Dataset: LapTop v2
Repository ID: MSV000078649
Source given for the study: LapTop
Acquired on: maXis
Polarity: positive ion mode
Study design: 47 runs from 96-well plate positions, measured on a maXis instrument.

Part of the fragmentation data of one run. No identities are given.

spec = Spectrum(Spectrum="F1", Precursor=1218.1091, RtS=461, peaks={121.0871: 1, 159.0066: 1, 227.0049: 1, 349.2365: 1, 384.1371: 1, 525.2457: 1, 621.0707: 1, 641.5461: 1, 679.4958: 1, 688.6865: 1, 719.6078: 1, 800.7484: 1, 902.8882: 1, 1040.9685: 1, 1214.9717: 1, 1215.2682: 1, 1216.1193: 1, 1218.1068: 100})

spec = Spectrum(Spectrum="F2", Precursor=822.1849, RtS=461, peaks={135.1085: 3, 299.1924: 2, 423.3998: 6, 449.4247: 2, 620.5386: 6, 621.0511: 2, 622.0574: 2, 643.0632: 2, 665.5803: 2, 671.1002: 2, 787.1658: 2, 818.7169: 5, 819.2040: 3, 819.7076: 9, 819.7318: 7, 819.7557: 6, 820.1792: 4, 822.1784: 100})

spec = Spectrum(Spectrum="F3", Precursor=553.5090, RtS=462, peaks={177.1464: 8, 211.1348: 20, 343.3831: 8, 505.4350: 8, 524.1818: 9, 544.8981: 8, 547.5612: 10, 550.4855: 22, 550.9574: 30, 551.5026: 100, 551.9476: 8})

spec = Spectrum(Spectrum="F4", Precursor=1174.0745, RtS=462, peaks={227.0009: 55, 285.2350: 55, 339.2228: 50, 429.3871: 50, 466.3188: 69, 548.5482: 56, 598.5275: 50, 605.5687: 56, 675.5947: 78, 755.0182: 49, 997.3299: 50, 1055.5634: 50, 1144.0432: 50, 1156.0271: 51, 1168.6443: 52, 1170.0399: 62, 1172.0365: 100, 1172.5431: 57})

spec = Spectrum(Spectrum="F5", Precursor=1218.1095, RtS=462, peaks={158.9869: 72, 401.3729: 66, 453.4336: 69, 459.4070: 72, 513.4108: 82, 573.4982: 69, 579.5491: 69, 609.6130: 87, 621.0771: 82, 623.5725: 100, 674.6588: 69, 721.5732: 69, 736.7159: 71, 764.6219: 68, 822.1784: 71, 1087.7874: 68, 1093.1919: 75, 1216.1019: 94})

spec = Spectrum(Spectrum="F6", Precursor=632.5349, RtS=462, peaks={226.9999: 2, 576.9998: 3, 598.5235: 100, 599.0244: 65, 599.5267: 29, 600.0298: 9, 600.5323: 2, 629.0217: 2, 630.5635: 2})

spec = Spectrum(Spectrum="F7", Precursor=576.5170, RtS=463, peaks={573.4743: 100})

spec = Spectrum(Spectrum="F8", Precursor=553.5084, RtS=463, peaks={211.1310: 8, 551.4885: 100})

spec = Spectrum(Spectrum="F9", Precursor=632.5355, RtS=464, peaks={226.9938: 5, 349.2204: 3, 377.2516: 3, 553.4883: 3, 576.4837: 5, 576.9897: 4, 577.5018: 3, 598.5009: 100, 598.5791: 4, 598.6351: 4, 599.0036: 63, 599.5039: 26, 600.0028: 11, 600.5116: 3, 629.0142: 3, 629.5195: 8, 630.5411: 4, 632.5331: 7})

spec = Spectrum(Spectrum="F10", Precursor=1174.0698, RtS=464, peaks={177.1061: 53, 197.1539: 59, 226.9939: 100, 271.2020: 49, 279.1983: 61, 335.2464: 49, 431.3188: 54, 447.3529: 51, 492.3498: 60, 502.4263: 62, 552.4926: 57, 558.5547: 58, 563.0945: 52, 574.4766: 67, 645.5704: 51, 646.0302: 54, 869.6808: 62, 1172.0250: 90})

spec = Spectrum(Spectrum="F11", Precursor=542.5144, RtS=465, peaks={115.1338: 58, 117.1125: 29, 144.1014: 21, 173.1843: 100, 185.1700: 38, 231.2359: 51, 289.2866: 20, 369.3288: 49, 371.3082: 33, 387.3331: 24, 388.3448: 24, 427.3748: 38, 429.3615: 42, 475.4189: 23, 487.4169: 17, 539.4508: 30, 539.9525: 38, 540.4443: 18})

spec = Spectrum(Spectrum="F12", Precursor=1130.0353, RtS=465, peaks={133.0096: 56, 146.9453: 69, 158.9905: 62, 226.9910: 100, 250.9328: 56, 307.1671: 62, 333.2268: 84, 362.9976: 75, 534.4643: 87, 535.4302: 57, 606.5567: 64, 613.5729: 60, 641.5633: 80, 767.0751: 63, 817.6777: 67, 951.9578: 60, 1010.4490: 57, 1126.0468: 57})

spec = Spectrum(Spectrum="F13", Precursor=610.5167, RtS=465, peaks={165.0862: 4, 199.1340: 4, 220.1755: 4, 267.1709: 3, 395.4238: 4, 411.4307: 3, 554.4729: 8, 555.4980: 4, 575.4857: 5, 576.4887: 100, 576.9897: 60, 577.1893: 4, 577.4880: 26, 577.9974: 4, 578.5032: 4, 587.5028: 4, 608.4682: 3, 608.5532: 5})

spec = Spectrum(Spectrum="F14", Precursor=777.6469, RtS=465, peaks={266.0027: 53, 267.2058: 62, 427.3655: 42, 534.4897: 42, 554.4658: 49, 595.8273: 47, 744.1338: 64, 744.6311: 45, 745.1031: 63, 745.5985: 47, 773.6225: 57, 773.6653: 77, 773.7086: 88, 774.1254: 50, 774.6359: 53, 775.1337: 55, 775.6681: 100, 775.7937: 49})

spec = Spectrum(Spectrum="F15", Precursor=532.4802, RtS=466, peaks={221.1528: 66, 529.5071: 100})

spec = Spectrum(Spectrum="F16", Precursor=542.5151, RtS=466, peaks={115.1328: 18, 173.1841: 100, 174.1898: 14, 175.1618: 14, 185.1687: 22, 231.2355: 20, 233.2158: 15, 289.2903: 18, 311.2777: 24, 347.3426: 21, 369.3286: 36, 371.3085: 36, 387.3452: 25, 429.3673: 18, 445.3962: 15, 487.4183: 16, 540.4393: 18, 540.9481: 14})

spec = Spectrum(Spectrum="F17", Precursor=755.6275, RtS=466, peaks={250.1688: 28, 261.2695: 28, 302.7613: 28, 431.0129: 29, 553.9868: 39, 601.5204: 31, 623.8338: 32, 722.5963: 41, 723.1048: 67, 732.9550: 29, 751.6245: 100, 751.7233: 33, 752.1246: 42, 752.9204: 30, 753.1113: 43, 753.6442: 65, 753.6680: 30, 753.6796: 73})

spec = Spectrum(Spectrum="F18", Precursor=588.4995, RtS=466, peaks={233.1543: 4, 333.2305: 3, 532.4577: 4, 532.9594: 5, 553.4820: 100, 553.9823: 50, 554.4766: 70, 554.9772: 37, 555.0431: 2, 555.4763: 15, 555.9798: 6, 585.5256: 2, 586.4353: 3})

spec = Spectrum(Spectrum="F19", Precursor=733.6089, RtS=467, peaks={226.9942: 44, 299.1879: 28, 433.3156: 24, 491.4208: 23, 532.4554: 30, 552.5992: 38, 570.6002: 45, 598.0032: 27, 664.6088: 26, 665.6258: 32, 673.5564: 29, 695.5328: 22, 700.5769: 23, 707.6634: 23, 730.5965: 39, 730.6590: 36, 731.1156: 26, 731.6355: 100})

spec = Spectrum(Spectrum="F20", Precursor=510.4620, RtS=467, peaks={133.1053: 74, 507.4246: 100})

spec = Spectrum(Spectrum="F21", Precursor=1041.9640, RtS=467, peaks={158.9828: 39, 226.9868: 79, 294.9805: 27, 343.9062: 27, 371.2460: 28, 430.9723: 28, 431.9753: 27, 539.5051: 28, 569.5040: 27, 593.4709: 28, 700.3812: 31, 701.6343: 27, 902.7111: 29, 1037.8214: 31, 1038.4135: 30, 1038.8209: 29, 1039.8147: 36, 1039.8914: 100})

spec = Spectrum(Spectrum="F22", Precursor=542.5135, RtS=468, peaks={115.1273: 6, 173.1786: 18, 185.1600: 7, 231.2260: 10, 233.2065: 7, 243.2132: 5, 289.2805: 11, 347.3311: 5, 369.3137: 9, 427.3630: 5, 429.3446: 8, 485.4107: 6, 510.4179: 100, 510.9188: 75, 511.4246: 16, 539.4633: 6, 540.4298: 9, 540.9368: 6})

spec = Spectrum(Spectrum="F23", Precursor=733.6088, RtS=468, peaks={226.9857: 38, 263.1689: 36, 316.2986: 32, 349.1999: 44, 365.1852: 50, 413.3247: 61, 552.5771: 71, 553.5929: 30, 570.5883: 52, 659.5049: 31, 700.5431: 58, 701.0515: 54, 729.5784: 34, 729.6347: 36, 730.0970: 35, 730.5934: 54, 731.0666: 56, 731.5914: 100})

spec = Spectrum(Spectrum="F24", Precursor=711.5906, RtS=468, peaks={174.0060: 34, 375.2453: 37, 466.1184: 33, 510.9240: 34, 575.4576: 53, 642.5324: 35, 662.5078: 33, 666.0424: 36, 675.2863: 37, 678.5469: 56, 685.8691: 35, 687.2343: 33, 688.1729: 33, 688.9139: 37, 708.4457: 36, 708.5849: 35, 709.0429: 56, 709.5804: 100})

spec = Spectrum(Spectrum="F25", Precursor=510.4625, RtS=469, peaks={467.4138: 100, 468.4210: 40})

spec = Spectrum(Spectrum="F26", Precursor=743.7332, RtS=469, peaks={277.1873: 48, 300.1952: 70, 401.2892: 49, 489.3967: 47, 685.5646: 52, 711.5271: 56, 712.0300: 100, 714.5682: 50, 741.5982: 84, 741.6238: 65, 742.0309: 49})

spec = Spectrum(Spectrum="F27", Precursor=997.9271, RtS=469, peaks={159.9906: 54, 226.9822: 64, 233.1494: 57, 363.0492: 59, 401.2816: 55, 489.4183: 100, 534.4531: 71, 535.3638: 84, 553.4897: 59, 593.4722: 78, 658.5126: 57, 659.5242: 53, 967.9725: 57, 980.1417: 54, 993.7694: 59, 994.8053: 65, 995.7526: 58, 995.8376: 56})

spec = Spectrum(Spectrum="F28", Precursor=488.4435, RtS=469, peaks={124.1001: 2, 233.1480: 100, 234.1523: 14, 235.1662: 5, 485.4345: 3, 485.4633: 3, 486.4126: 3})

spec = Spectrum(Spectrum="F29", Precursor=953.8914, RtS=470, peaks={233.1694: 1, 477.4677: 1, 478.4503: 1, 489.4565: 1, 490.4491: 1, 507.4406: 1, 949.8687: 1, 950.0074: 1, 950.8614: 1, 951.8261: 1, 951.8874: 1, 953.8851: 100})

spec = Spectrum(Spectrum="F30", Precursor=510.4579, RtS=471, peaks={125.1199: 2, 212.2227: 2, 298.0643: 2, 343.2540: 2, 357.0628: 2, 443.0788: 2, 444.4047: 2, 452.4141: 3, 463.4185: 2, 467.4556: 3, 494.4089: 2, 506.9121: 2, 507.4471: 5, 507.4839: 4, 508.4991: 2, 510.4582: 100})

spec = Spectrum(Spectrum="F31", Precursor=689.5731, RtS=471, peaks={361.3059: 6, 371.3355: 6, 419.3264: 6, 477.4765: 5, 533.4991: 4, 618.5388: 5, 657.0677: 10, 657.5474: 8, 685.0828: 5, 685.5808: 11, 685.6256: 12, 686.0925: 5, 686.5254: 5, 686.6217: 14, 686.8485: 5, 687.6192: 24, 687.6996: 5, 689.5693: 100})

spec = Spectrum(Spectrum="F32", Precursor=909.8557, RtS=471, peaks={907.6509: 100})

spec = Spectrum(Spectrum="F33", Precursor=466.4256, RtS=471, peaks={130.0230: 66, 153.1635: 66, 213.1212: 51, 223.2044: 55, 236.1966: 59, 276.2331: 61, 347.2517: 51, 401.3763: 78, 402.4266: 64, 429.4758: 57, 433.4496: 61, 441.3603: 52, 463.3571: 58, 463.4717: 73, 463.4922: 100, 463.5412: 77, 463.6697: 61, 464.2137: 55})

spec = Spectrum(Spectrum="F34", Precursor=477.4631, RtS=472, peaks={97.0909: 81, 149.1562: 98, 174.0650: 81, 214.2433: 85, 310.3197: 77, 333.3305: 69, 335.2976: 65, 347.4037: 81, 348.8842: 100, 352.1420: 73, 377.3208: 98, 397.4273: 71, 397.4400: 67, 401.8204: 71, 419.2913: 69, 475.4165: 85, 475.4908: 73, 475.9586: 98})

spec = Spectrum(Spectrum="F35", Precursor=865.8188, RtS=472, peaks={159.0060: 39, 227.0095: 32, 477.4827: 100, 771.9129: 41, 794.6765: 31, 795.7589: 32, 831.7921: 45, 836.8067: 32, 861.8215: 35, 862.8721: 33, 863.8156: 79})

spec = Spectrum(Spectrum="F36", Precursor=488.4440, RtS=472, peaks={101.0116: 6, 150.1049: 6, 167.1276: 6, 227.0103: 5, 233.1781: 100, 234.1837: 21, 235.1928: 8, 278.2861: 5, 281.1732: 6, 335.1738: 6, 374.3447: 7, 397.3879: 6, 423.4839: 6, 423.7171: 6, 485.3455: 6, 485.4957: 14, 486.4864: 19, 486.8011: 5})

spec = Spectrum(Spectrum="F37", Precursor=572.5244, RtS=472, peaks={173.2003: 23, 174.1789: 26, 175.1566: 35, 202.1805: 47, 220.1931: 20, 221.1779: 28, 248.1949: 52, 267.2126: 28, 288.1992: 32, 289.2029: 20, 348.2376: 28, 400.3494: 33, 401.3655: 20, 460.3965: 100, 461.4016: 30, 512.5071: 45, 569.5406: 27, 570.0378: 20})

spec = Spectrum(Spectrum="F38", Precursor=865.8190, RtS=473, peaks={159.0037: 61, 863.8173: 100})

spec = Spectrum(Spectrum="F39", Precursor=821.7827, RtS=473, peaks={161.1817: 25, 175.1115: 24, 230.1596: 25, 477.4712: 33, 478.4731: 33, 483.4945: 26, 499.4550: 27, 527.4473: 27, 637.6178: 24, 647.6436: 31, 751.3563: 26, 788.1964: 35, 809.0435: 25, 818.2604: 26, 818.7330: 32, 819.2253: 26, 819.6272: 25, 819.7704: 100})

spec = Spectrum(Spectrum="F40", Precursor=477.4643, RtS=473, peaks={117.0989: 72, 135.1301: 56, 146.9383: 53, 171.1058: 78, 182.1090: 62, 252.1039: 72, 298.6835: 57, 313.8492: 71, 340.3328: 66, 389.3159: 53, 399.3820: 57, 444.3987: 100, 457.4820: 53, 460.4643: 74, 474.4246: 50, 474.4852: 62, 475.4290: 57, 475.4561: 97})

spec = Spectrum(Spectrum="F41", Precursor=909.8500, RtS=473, peaks={130.0218: 71, 202.1275: 45, 227.0064: 85, 278.3286: 49, 335.3143: 47, 420.4009: 44, 436.3428: 46, 500.4316: 45, 511.4802: 60, 557.5052: 43, 641.2133: 47, 676.2391: 48, 677.6931: 63, 777.6550: 62, 905.8451: 81, 906.8490: 93, 907.8281: 79, 907.8652: 100})

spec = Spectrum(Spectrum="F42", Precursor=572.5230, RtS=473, peaks={175.1549: 78, 202.1691: 51, 220.1796: 70, 244.0139: 47, 248.1887: 55, 255.2141: 75, 315.2426: 48, 317.2557: 59, 317.9634: 47, 359.3218: 55, 377.3140: 48, 427.3994: 64, 429.3880: 59, 460.3776: 72, 512.4994: 81, 513.5344: 100, 514.5414: 66, 543.5223: 57})

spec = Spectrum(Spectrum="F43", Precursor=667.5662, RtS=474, peaks={105.0214: 10, 203.0999: 14, 203.1750: 11, 211.1403: 10, 409.3450: 12, 599.5703: 100, 600.5794: 21, 621.5632: 26, 634.5581: 11, 635.0777: 13, 642.3871: 12, 663.6020: 12, 663.6613: 11, 664.1012: 25, 664.5939: 52, 664.6497: 14, 665.0976: 20, 665.6415: 39})

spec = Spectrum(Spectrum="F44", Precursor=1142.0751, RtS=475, peaks={135.1049: 1, 139.1052: 1, 205.1404: 1, 228.0002: 1, 251.1810: 1, 266.0404: 1, 359.3151: 1, 367.2322: 1, 472.0171: 1, 486.2508: 1, 510.3445: 1, 517.4990: 1, 589.5347: 1, 648.5455: 1, 691.5692: 1, 917.7416: 1, 1138.0052: 1, 1142.0601: 100})

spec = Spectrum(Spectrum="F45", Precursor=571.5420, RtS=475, peaks={115.1368: 21, 173.1906: 68, 185.1719: 20, 214.1951: 28, 231.2421: 22, 289.2976: 15, 315.2181: 16, 317.2407: 22, 318.2450: 25, 363.0036: 17, 369.3423: 15, 387.3584: 15, 429.3793: 21, 487.4275: 23, 538.4807: 15, 561.5262: 19, 568.5421: 15, 571.5353: 100})

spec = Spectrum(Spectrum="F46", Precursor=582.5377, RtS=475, peaks={582.5293: 100, 583.0314: 74})

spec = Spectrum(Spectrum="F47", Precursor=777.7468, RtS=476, peaks={775.6979: 1, 775.7688: 1, 776.0840: 1, 776.1429: 1, 777.7361: 100})

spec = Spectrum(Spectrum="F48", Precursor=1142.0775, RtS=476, peaks={227.0008: 1, 777.7153: 1, 1138.9374: 1, 1139.7323: 1, 1140.0383: 1, 1140.2388: 1, 1142.0608: 100})

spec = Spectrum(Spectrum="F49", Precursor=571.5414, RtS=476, peaks={115.1355: 25, 117.1145: 27, 173.1896: 100, 185.1736: 21, 214.2003: 41, 231.2440: 50, 233.2204: 26, 272.7574: 23, 347.3599: 20, 369.3380: 32, 371.3200: 49, 427.3946: 34, 429.3713: 38, 485.4480: 21, 487.4252: 35, 503.4555: 25, 568.4857: 41, 568.9896: 39})

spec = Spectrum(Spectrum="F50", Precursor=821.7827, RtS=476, peaks={175.1072: 52, 226.9996: 37, 359.2545: 38, 375.3406: 42, 395.2951: 45, 583.0339: 38, 584.0333: 39, 598.5983: 38, 623.0087: 42, 733.6990: 37, 741.2560: 37, 786.7078: 53, 801.3726: 41, 817.7332: 61, 817.7916: 45, 818.7430: 64, 819.4098: 40, 819.7333: 100})

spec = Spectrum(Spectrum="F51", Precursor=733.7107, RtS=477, peaks={198.0223: 53, 227.0045: 63, 335.2641: 52, 712.2575: 63, 730.6866: 53, 731.6976: 100})

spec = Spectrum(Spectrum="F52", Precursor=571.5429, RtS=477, peaks={115.1398: 27, 173.1980: 100, 174.2006: 15, 185.1783: 23, 214.2057: 19, 231.2543: 33, 233.2336: 21, 311.3007: 16, 369.3612: 19, 371.3360: 20, 372.3337: 14, 429.3893: 30, 445.4252: 16, 568.5169: 30, 569.0164: 26, 569.5168: 31, 569.5484: 19, 571.5469: 22})

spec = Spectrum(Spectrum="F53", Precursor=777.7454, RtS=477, peaks={109.8599: 30, 197.2032: 29, 334.2872: 29, 348.7515: 34, 426.6824: 32, 431.3658: 32, 477.3393: 30, 485.4736: 32, 512.3661: 30, 607.6775: 30, 641.5709: 39, 739.6393: 35, 768.2372: 33, 773.7286: 30, 774.5795: 29, 775.1897: 42, 775.7318: 100, 776.1615: 41})

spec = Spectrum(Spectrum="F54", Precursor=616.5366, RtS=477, peaks={333.2490: 3, 334.2529: 3, 479.4916: 2, 582.5518: 100, 583.0525: 83, 583.5533: 37, 584.0563: 12, 584.5579: 3, 613.5874: 4, 614.5560: 2, 614.6014: 3})

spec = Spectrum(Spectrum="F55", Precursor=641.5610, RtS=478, peaks={233.2828: 41, 265.3217: 55, 283.3196: 41, 317.2497: 64, 347.3073: 59, 609.0656: 39, 620.8978: 43, 621.3376: 40, 622.8486: 41, 623.1876: 41, 625.1008: 49, 637.8790: 61, 638.0547: 49, 638.6220: 40, 638.8085: 38, 638.9072: 73, 639.5970: 88, 639.9130: 100})

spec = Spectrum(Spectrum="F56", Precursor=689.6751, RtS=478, peaks={261.2080: 1, 267.1795: 1, 307.2148: 1, 361.3123: 2, 377.2968: 1, 655.6024: 1, 686.6015: 1, 687.6559: 2, 689.6713: 100})

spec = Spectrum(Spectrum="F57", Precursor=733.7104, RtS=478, peaks={159.0051: 2, 233.1230: 1, 263.1812: 1, 431.3701: 2, 475.4529: 2, 477.4698: 1, 619.5562: 2, 643.5764: 1, 651.0797: 1, 711.5793: 2, 712.2651: 1, 712.5714: 2, 729.1548: 2, 730.1459: 1, 731.6943: 5, 731.9445: 2, 732.0969: 2, 733.7057: 100})

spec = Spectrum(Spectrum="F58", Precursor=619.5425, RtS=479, peaks={123.1460: 3, 227.2458: 3, 333.2330: 3, 335.2552: 5, 335.2908: 4, 361.3259: 4, 433.4275: 3, 501.5052: 3, 582.3571: 3, 582.5310: 100, 583.0342: 83, 583.5341: 49, 584.0387: 10, 584.5486: 4, 601.5015: 3, 616.5659: 8, 617.5753: 23, 619.5412: 59})

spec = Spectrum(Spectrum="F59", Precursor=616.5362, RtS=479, peaks={283.2266: 2, 333.2383: 3, 361.2706: 2, 582.5325: 100, 582.9586: 3, 583.0331: 78, 583.1180: 3, 583.5339: 31, 584.0382: 10, 584.1132: 2, 584.5394: 3, 613.5623: 3, 614.5427: 3, 614.5751: 2, 614.8855: 3})

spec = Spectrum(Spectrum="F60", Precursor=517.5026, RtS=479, peaks={48.0054: 8, 111.1104: 8, 133.1207: 9, 151.1491: 10, 154.0627: 7, 162.1841: 7, 184.1120: 8, 231.0659: 9, 235.1757: 8, 261.2035: 100, 262.2045: 39, 286.7145: 10, 344.2352: 8, 449.4080: 8, 459.4321: 8, 514.5251: 10, 515.4813: 9, 515.5728: 10})

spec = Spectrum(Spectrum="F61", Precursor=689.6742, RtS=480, peaks={91.0777: 1, 191.1041: 1, 266.0240: 1, 333.2498: 1, 361.3156: 1, 409.3451: 1, 433.3191: 2, 469.7023: 1, 655.6066: 1, 656.1135: 1, 667.5424: 1, 675.6180: 1, 685.6365: 1, 686.6376: 1, 686.6538: 2, 687.6150: 2, 687.8972: 1, 689.6806: 100})

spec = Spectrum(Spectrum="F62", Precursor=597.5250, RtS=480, peaks={217.1711: 4, 227.0012: 5, 305.3752: 4, 315.2326: 5, 326.2838: 4, 344.2740: 5, 345.2865: 12, 526.6396: 4, 533.5146: 7, 548.7963: 5, 560.5187: 6, 577.5105: 4, 583.1107: 5, 593.5488: 6, 594.5394: 11, 595.5380: 16, 595.8734: 6, 597.5298: 100})

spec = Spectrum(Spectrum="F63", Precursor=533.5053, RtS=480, peaks={113.0830: 3, 192.2439: 3, 227.1776: 3, 244.8388: 3, 249.1715: 3, 259.7078: 3, 272.2125: 3, 276.8749: 4, 357.3058: 5, 384.1152: 3, 435.8848: 3, 446.7801: 3, 447.4150: 3, 495.9575: 3, 505.4535: 4, 515.4232: 3, 531.4894: 6, 533.5073: 100})

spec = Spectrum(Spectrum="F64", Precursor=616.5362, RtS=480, peaks={333.2416: 3, 411.4575: 5, 477.4647: 3, 547.5355: 4, 581.5260: 3, 582.0246: 4, 582.5404: 100, 582.7079: 3, 583.0405: 72, 583.1462: 4, 583.5447: 43, 584.0483: 9, 613.4976: 4, 613.5687: 10, 614.5311: 3, 614.5424: 4, 614.5965: 3, 614.8842: 4})

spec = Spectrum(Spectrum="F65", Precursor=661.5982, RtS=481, peaks={61.0557: 5, 151.1369: 5, 159.1819: 5, 317.2412: 6, 379.3279: 6, 403.3335: 6, 406.3275: 4, 505.4803: 5, 577.0327: 6, 584.0545: 5, 591.5566: 4, 623.0834: 4, 627.0821: 5, 658.6274: 5, 659.5964: 12, 659.6384: 14, 659.9291: 6, 661.6033: 100})

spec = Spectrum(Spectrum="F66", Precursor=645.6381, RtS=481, peaks={145.1382: 1, 193.1395: 1, 209.1269: 2, 266.0259: 1, 277.2023: 1, 317.2372: 1, 347.2964: 1, 390.3812: 1, 447.4071: 1, 454.5102: 1, 503.3992: 1, 557.1389: 1, 576.5073: 1, 630.6512: 1, 636.0463: 1, 643.1628: 1, 643.6220: 3, 645.6386: 100})

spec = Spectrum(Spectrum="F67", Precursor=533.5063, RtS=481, peaks={103.0824: 4, 130.0173: 4, 149.1303: 4, 149.1740: 4, 159.0000: 4, 215.0819: 4, 249.1630: 6, 249.1937: 4, 279.2104: 4, 282.3460: 4, 317.2457: 4, 406.1358: 4, 422.3287: 4, 502.4448: 4, 531.5079: 4, 531.5560: 9, 531.9593: 5, 533.5021: 100})

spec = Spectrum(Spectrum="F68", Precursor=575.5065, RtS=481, peaks={113.0989: 6, 130.0164: 7, 173.1898: 5, 235.1812: 5, 291.2129: 6, 305.0461: 5, 347.3257: 5, 369.3398: 6, 377.3092: 7, 388.7715: 5, 528.0281: 5, 540.0176: 7, 572.4939: 7, 572.5400: 7, 573.5217: 11, 573.5566: 26, 573.6174: 6, 575.5082: 100})

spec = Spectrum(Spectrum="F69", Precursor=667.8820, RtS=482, peaks={227.0065: 10, 311.3677: 5, 345.2840: 6, 431.0205: 6, 582.5275: 5, 601.6050: 13, 602.5875: 6, 602.6342: 5, 627.5288: 6, 633.5787: 12, 635.0950: 7, 650.1363: 7, 664.6185: 6, 664.6747: 8, 665.5692: 12, 665.6180: 10, 665.6550: 8, 667.8838: 100})

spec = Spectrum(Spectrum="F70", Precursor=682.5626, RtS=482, peaks={109.1246: 14, 349.2704: 15, 365.2264: 24, 531.4655: 19, 597.5184: 17, 601.1893: 15, 610.3321: 13, 625.5825: 13, 630.5268: 13, 647.5630: 13, 660.2281: 28, 660.8588: 32, 678.6495: 24, 679.1301: 16, 679.6256: 60, 680.6039: 32, 680.6659: 34, 682.5659: 100})

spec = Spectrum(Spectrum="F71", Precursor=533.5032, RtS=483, peaks={79.8980: 3, 90.9952: 3, 111.1069: 3, 130.0171: 3, 181.1676: 2, 227.2142: 2, 249.1611: 2, 342.6931: 3, 393.8024: 3, 421.7968: 2, 428.3198: 2, 449.3910: 3, 515.4837: 2, 531.1161: 3, 531.4783: 4, 531.5539: 3, 531.7213: 3, 533.5026: 100})

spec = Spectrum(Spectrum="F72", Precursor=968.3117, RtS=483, peaks={227.0050: 4, 533.5063: 10, 534.5728: 4, 635.0291: 5, 770.5142: 4, 897.7502: 6, 963.2864: 6, 963.8416: 4, 964.6971: 3, 964.8487: 5, 965.3207: 5, 965.8318: 4, 965.8495: 6, 965.8672: 8, 966.2264: 5, 966.6069: 4, 966.7303: 5, 968.3116: 100})

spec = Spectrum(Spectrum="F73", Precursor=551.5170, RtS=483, peaks={117.0946: 8, 134.8341: 11, 239.1797: 17, 240.1819: 8, 246.1762: 8, 281.2506: 9, 295.2220: 14, 297.2157: 9, 313.3573: 11, 343.8574: 9, 359.6630: 9, 368.8668: 9, 369.2985: 8, 443.8046: 8, 482.6637: 8, 547.5244: 10, 549.5468: 12, 551.5141: 100})

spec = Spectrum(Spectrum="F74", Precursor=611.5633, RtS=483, peaks={313.3346: 3, 411.4493: 2, 488.4084: 2, 530.5435: 2, 547.5291: 2, 582.5361: 3, 585.5131: 2, 595.2688: 2, 608.1664: 2, 608.5045: 3, 608.5667: 3, 608.6019: 3, 609.0134: 2, 609.5367: 3, 609.5716: 3, 609.5913: 2, 609.8473: 2, 611.5650: 100})
